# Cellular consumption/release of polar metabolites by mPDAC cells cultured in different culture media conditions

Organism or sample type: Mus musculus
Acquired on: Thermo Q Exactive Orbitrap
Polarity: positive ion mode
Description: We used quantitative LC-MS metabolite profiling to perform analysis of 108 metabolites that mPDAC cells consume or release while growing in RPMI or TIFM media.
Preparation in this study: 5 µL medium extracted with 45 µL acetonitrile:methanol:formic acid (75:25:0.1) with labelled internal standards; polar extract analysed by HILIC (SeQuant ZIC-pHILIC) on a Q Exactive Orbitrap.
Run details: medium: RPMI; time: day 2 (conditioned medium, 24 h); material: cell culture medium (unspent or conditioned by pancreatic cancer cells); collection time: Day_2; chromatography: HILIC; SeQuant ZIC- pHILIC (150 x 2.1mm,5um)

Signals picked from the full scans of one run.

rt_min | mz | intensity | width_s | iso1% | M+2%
4.58 | 323.175 | 8.9e4 | 17 | - | -
4.58 | 283.111 | 8.7e4 | 17 | - | -
4.58 | 205.074 | 4.4e4 | 13 | - | -
4.60 | 172.097 | 1.6e5 | 28 | - | -
4.60 | 243.135 | 4.7e4 | 22 | - | -
4.62 | 183.116 | 5.8e4 | 17 | - | -
4.64 | 130.098 | 3.3e5 | 118 | - | -
4.64 | 162.097 | 5.6e4 | 97 | - | -
4.64 | 104.075 | 5.3e4 | 19 | - | -
4.64 | 268.151 | 5.2e4 | 16 | - | -
4.66 | 108.069 | 6.8e4 | 131 | - | -
4.68 | 282.166 | 1.2e5 | 15 | - | -
4.70 | 178.108 | 1.8e5 | 17 | - | -
4.72 | 258.109 | 3.9e5 | 16 | - | -
4.72 | 224.092 | 9.4e4 | 18 | - | -
4.74 | 166.090 | 2.8e5 | 13 | - | -
4.74 | 196.119 | 5.8e4 | 15 | - | -
4.76 | 250.140 | 1.1e5 | 16 | - | -
4.76 | 141.072 | 7.5e4 | 8 | - | -
4.78 | 268.143 | 1.0e5 | 16 | - | -
4.78 | 112.051 | 5.4e4 | 17 | - | -
4.80 | 276.145 | 1.7e5 | 25 | - | -
4.80 | 141.073 | 1.2e5 | 12 | - | -
4.80 | 326.127 | 5.7e4 | 12 | - | -
4.82 | 324.126 | 1.9e5 | 18 | - | -
4.82 | 162.106 | 1.1e5 | 15 | - | -
4.82 | 327.125 | 8.8e4 | 18 | - | -
4.82 | 181.069 | 4.5e4 | 11 | - | -
4.84 | 137.069 | 9.0e4 | 13 | - | -
4.84 | 97.076 | 4.5e4 | 19 | - | -
4.86 | 140.076 | 5.8e5 | 15 | - | -
4.86 | 142.076 | 2.8e5 | 16 | - | -
4.88 | 136.062 | 4.3e5 | 16 | - | -
4.88 | 180.066 | 3.7e5 | 16 | - | -
4.88 | 221.093 | 5.2e4 | 15 | - | -
4.90 | 182.106 | 1.2e5 | 16 | - | -
4.90 | 141.084 | 1.1e5 | 13 | - | -
4.90 | 164.121 | 9.4e4 | 16 | - | -
4.90 | 141.095 | 4.4e4 | 8 | - | -
4.92 | 141.075 | 1.1e5 | 11 | - | -
4.92 | 144.928 | 5.0e4 | 74 | - | -
4.92 | 146.093 | 4.9e4 | 80 | - | -
4.92 | 153.066 | 4.9e4 | 15 | - | -
4.92 | 141.062 | 4.8e4 | 12 | - | -
4.94 | 156.139 | 7.7e4 | 29 | - | -
4.94 | 288.124 | 6.3e4 | 18 | - | -
4.96 | 134.027 | 5.4e5 | 13 | - | -
4.96 | 206.123 | 2.3e5 | 17 | - | -
4.96 | 258.171 | 7.5e4 | 19 | - | -
4.98 | 210.134 | 3.3e5 | 16 | - | -
4.98 | 196.066 | 4.5e4 | 11 | - | -
5.00 | 120.104 | 2.5e5 | 6 | - | -
5.00 | 262.125 | 4.8e4 | 17 | - | -
5.00 | 137.038 | 4.7e4 | 15 | - | -
5.00 | 556.443 | 4.4e4 | 56 | - | -
5.02 | 144.066 | 7.4e4 | 16 | - | -
5.04 | 165.105 | 5.0e4 | 37 | - | -
5.06 | 135.067 | 9.2e4 | 17 | - | -
5.06 | 256.176 | 6.2e4 | 28 | - | -
5.06 | 164.137 | 5.0e4 | 28 | - | -
5.06 | 226.149 | 4.6e4 | 11 | - | -
5.06 | 180.106 | 4.4e4 | 11 | - | -
5.08 | 172.093 | 7.2e4 | 18 | - | -
5.08 | 152.057 | 7.1e4 | 30 | - | -
5.08 | 82.048 | 6.8e4 | 70 | - | -
5.08 | 117.118 | 6.1e4 | 16 | - | -
5.08 | 138.092 | 5.1e4 | 20 | - | -
5.08 | 335.054 | 4.6e4 | 10 | - | -
5.11 | 117.072 | 2.2e5 | 12 | - | -
5.11 | 211.138 | 1.1e5 | 19 | - | -
5.11 | 233.202 | 8.4e4 | 34 | - | -
5.11 | 309.152 | 8.4e4 | 20 | - | -
5.11 | 238.200 | 7.5e4 | 62 | - | -
5.11 | 222.123 | 7.4e4 | 19 | - | -
5.11 | 512.505 | 5.3e4 | 39 | - | -
5.11 | 157.074 | 5.3e4 | 18 | - | -
5.11 | 211.170 | 4.9e4 | 62 | - | -
5.11 | 365.208 | 4.9e4 | 23 | - | -
5.11 | 181.134 | 4.8e4 | 17 | - | -
5.11 | 249.135 | 4.8e4 | 12 | - | -
5.13 | 116.079 | 3.9e5 | 13 | - | -
5.13 | 158.112 | 2.1e5 | 12 | - | -
5.13 | 424.057 | 9.7e4 | 10 | - | -
5.13 | 130.062 | 6.4e4 | 60 | - | -
5.13 | 217.119 | 5.9e4 | 24 | - | -
5.13 | 174.186 | 5.6e4 | 23 | - | -
5.13 | 245.195 | 5.5e4 | 13 | - | -
5.13 | 179.126 | 5.2e4 | 21 | - | -
5.13 | 213.114 | 5.0e4 | 62 | - | -
5.13 | 586.858 | 5.0e4 | 22 | - | -
5.13 | 502.405 | 4.9e4 | 14 | - | -
5.15 | 139.067 | 4.2e5 | 13 | - | -
5.15 | 89.090 | 3.8e5 | 13 | - | -
5.15 | 145.134 | 8.2e4 | 16 | - | -
5.15 | 865.308 | 5.9e4 | 28 | - | -
5.15 | 180.094 | 5.8e4 | 14 | - | -
5.15 | 175.099 | 5.6e4 | 11 | - | -
5.15 | 128.082 | 5.3e4 | 68 | - | -
5.17 | 183.116 | 5.7e5 | 16 | - | -
5.17 | 251.131 | 3.2e5 | 18 | - | -
5.17 | 355.218 | 3.2e5 | 16 | 20 | -
5.17 | 146.118 | 3.1e5 | 32 | - | -
5.17 | 454.421 | 2.9e5 | 16 | 28 | -
5.17 | 228.146 | 2.6e5 | 16 | - | -
5.17 | 305.125 | 2.4e5 | 23 | - | -
5.17 | 336.197 | 1.9e5 | 13 | - | -
5.17 | 328.173 | 1.1e5 | 17 | - | -
5.17 | 322.911 | 9.2e4 | 20 | - | -
5.17 | 230.145 | 8.3e4 | 8 | - | -
5.17 | 468.391 | 7.5e4 | 64 | - | -
5.17 | 173.117 | 6.4e4 | 25 | - | -
5.17 | 234.160 | 6.2e4 | 11 | - | -
5.17 | 98.072 | 4.7e4 | 28 | - | -
5.19 | 228.173 | 4.2e5 | 18 | - | -
5.19 | 117.091 | 3.0e5 | 17 | - | -
5.19 | 202.108 | 2.4e5 | 18 | - | -
5.19 | 166.090 | 2.0e5 | 12 | - | -
5.19 | 117.095 | 1.7e5 | 10 | - | -
5.19 | 345.227 | 1.0e5 | 13 | - | -
5.19 | 159.531 | 9.6e4 | 16 | - | -
5.19 | 218.139 | 8.2e4 | 24 | - | -
5.19 | 324.093 | 7.5e4 | 19 | - | -
5.19 | 291.134 | 6.9e4 | 13 | - | -
5.19 | 227.170 | 6.4e4 | 11 | - | -
5.19 | 188.958 | 4.9e4 | 24 | - | -
5.19 | 206.271 | 4.4e4 | 8 | - | -
5.21 | 361.174 | 2.6e5 | 13 | - | -
5.21 | 350.122 | 1.5e5 | 17 | - | -
5.21 | 246.115 | 7.0e4 | 12 | - | -
5.21 | 668.309 | 6.4e4 | 17 | - | -
5.21 | 531.291 | 6.2e4 | 14 | - | -
5.21 | 111.056 | 6.1e4 | 83 | - | -
5.21 | 264.124 | 5.7e4 | 18 | - | -
5.21 | 401.249 | 5.7e4 | 12 | - | -
5.21 | 444.218 | 5.4e4 | 13 | - | -
5.21 | 540.537 | 5.4e4 | 19 | - | -
5.21 | 159.590 | 5.0e4 | 6 | - | -
5.21 | 193.128 | 5.0e4 | 18 | - | -
5.21 | 237.124 | 5.0e4 | 16 | - | -
5.21 | 116.005 | 4.8e4 | 14 | - | -
5.21 | 120.066 | 4.8e4 | 11 | - | -
5.23 | 117.082 | 4.2e5 | 6 | - | -
5.23 | 117.073 | 1.6e5 | 12 | - | -
5.23 | 242.114 | 8.3e4 | 16 | - | -
5.23 | 103.956 | 5.5e4 | 7 | - | -
5.23 | 328.120 | 5.2e4 | 8 | - | -
5.23 | 208.134 | 4.5e4 | 33 | - | -
5.25 | 173.129 | 6.0e4 | 40 | - | -
5.25 | 167.076 | 5.8e4 | 25 | - | -
5.25 | 208.109 | 5.2e4 | 22 | - | -
5.25 | 186.149 | 4.8e4 | 22 | - | -
5.27 | 177.069 | 1.6e5 | 22 | - | -
5.27 | 184.097 | 1.1e5 | 19 | - | -
5.29 | 137.046 | 8.7e4 | 16 | - | -
5.29 | 614.484 | 6.0e4 | 14 | - | -
5.31 | 121.084 | 3.6e5 | 5 | - | -
5.31 | 228.089 | 1.0e5 | 14 | - | -
5.31 | 316.119 | 9.5e4 | 19 | - | -
5.31 | 292.119 | 5.8e4 | 23 | - | -
5.31 | 194.129 | 5.6e4 | 18 | - | -
5.31 | 215.103 | 4.9e4 | 10 | - | -
5.33 | 166.077 | 3.6e5 | 17 | - | -
5.33 | 127.123 | 9.8e4 | 14 | - | -
5.33 | 134.147 | 5.8e4 | 12 | - | -
5.33 | 512.505 | 5.3e4 | 40 | - | -
5.35 | 159.525 | 1.2e5 | 24 | - | -
5.35 | 164.068 | 9.2e4 | 20 | - | -
5.35 | 268.082 | 6.8e4 | 8 | - | -
5.35 | 232.192 | 6.6e4 | 14 | - | -
5.35 | 388.255 | 4.6e4 | 30 | - | -
5.37 | 166.107 | 3.4e5 | 16 | - | -
5.37 | 153.142 | 3.0e5 | 16 | - | -
5.37 | 348.160 | 9.7e4 | 16 | - | -
5.37 | 496.422 | 6.3e4 | 83 | - | -
5.37 | 136.097 | 5.0e4 | 33 | - | -
5.37 | 183.161 | 4.8e4 | 12 | - | -
5.39 | 166.099 | 1.8e5 | 7 | - | -
5.39 | 216.144 | 8.6e4 | 11 | - | -
5.39 | 419.317 | 8.4e4 | 28 | - | -
5.39 | 135.123 | 8.3e4 | 14 | - | -
5.39 | 283.166 | 7.8e4 | 16 | - | -
5.39 | 133.064 | 6.2e4 | 8 | - | -
5.39 | 294.444 | 5.9e4 | 23 | - | -
5.39 | 865.338 | 4.5e4 | 11 | - | -
5.41 | 198.088 | 4.4e5 | 17 | 11 | -
5.41 | 267.078 | 2.8e5 | 17 | - | -
5.41 | 131.091 | 2.2e5 | 26 | - | -
5.41 | 166.118 | 1.4e5 | 11 | - | -
5.41 | 91.054 | 9.4e4 | 10 | - | -
5.41 | 163.076 | 5.9e4 | 46 | - | -
5.41 | 250.890 | 5.8e4 | 42 | - | -
5.41 | 197.556 | 5.3e4 | 17 | - | -
5.41 | 332.150 | 5.1e4 | 40 | - | -
5.41 | 146.713 | 4.8e4 | 17 | - | -
5.41 | 540.449 | 4.4e4 | 20 | - | -
5.43 | 404.219 | 5.2e5 | 17 | 27 | -
5.43 | 128.108 | 4.3e5 | 18 | - | -
5.43 | 144.081 | 2.4e5 | 18 | - | -
5.43 | 204.124 | 1.8e5 | 28 | - | -
5.43 | 158.118 | 1.5e5 | 23 | - | -
